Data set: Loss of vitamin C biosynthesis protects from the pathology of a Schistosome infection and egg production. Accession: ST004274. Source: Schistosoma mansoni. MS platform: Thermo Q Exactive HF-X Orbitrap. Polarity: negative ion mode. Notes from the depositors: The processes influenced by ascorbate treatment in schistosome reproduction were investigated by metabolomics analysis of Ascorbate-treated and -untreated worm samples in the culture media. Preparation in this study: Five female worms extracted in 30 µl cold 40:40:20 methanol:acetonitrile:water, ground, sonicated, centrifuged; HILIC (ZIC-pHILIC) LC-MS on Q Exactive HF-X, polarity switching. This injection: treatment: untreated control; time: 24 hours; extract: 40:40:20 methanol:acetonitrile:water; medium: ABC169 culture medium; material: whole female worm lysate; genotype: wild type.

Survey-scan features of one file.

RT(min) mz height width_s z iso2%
5.24 181.051 3.0e5 10 - -
5.24 129.019 3.0e5 14 - -
5.24 319.095 2.1e5 11 - -
5.24 270.146 2.1e5 10 - -
5.24 173.046 1.9e5 11 - -
5.24 226.075 1.8e5 6 - -
5.24 201.058 1.6e5 7 - -
5.24 72.009 1.4e5 9 - -
5.24 335.069 1.0e5 10 - -
5.26 89.009 2.6e6 7 - -
5.26 101.061 2.2e6 31 - -
5.26 102.056 1.1e6 33 - -
5.26 135.027 3.0e5 7 - -
5.26 288.077 2.4e5 14 - -
5.26 196.073 2.2e5 8 - -
5.26 237.096 1.5e5 12 - -
5.26 147.066 1.5e5 7 - -
5.26 88.042 1.3e5 5 - -
5.28 89.039 2.9e6 5 - -
5.28 247.166 8.3e5 15 - -
5.28 224.166 6.3e5 8 - -
5.28 242.101 4.9e5 9 - -
5.28 173.093 4.7e5 10 - -
5.28 174.002 4.2e5 7 - -
5.28 228.064 4.0e5 11 - -
5.28 133.031 1.5e5 5 - -
5.30 285.271 3.6e5 17 - -
5.30 349.105 3.2e5 9 - -
5.30 354.170 3.2e5 15 - -
5.30 255.157 2.2e5 19 - -
5.32 187.048 9.1e5 7 - -
5.32 114.024 5.8e5 19 - -
5.32 130.091 3.7e5 6 - -
5.32 131.084 3.1e5 16 - -
5.32 72.993 3.0e5 6 - -
5.34 201.038 3.2e6 14 - -
5.34 217.012 1.1e6 11 - -
5.34 130.090 1.0e6 14 - -
5.34 186.994 8.8e5 16 - -
5.34 225.389 5.8e5 6 - -
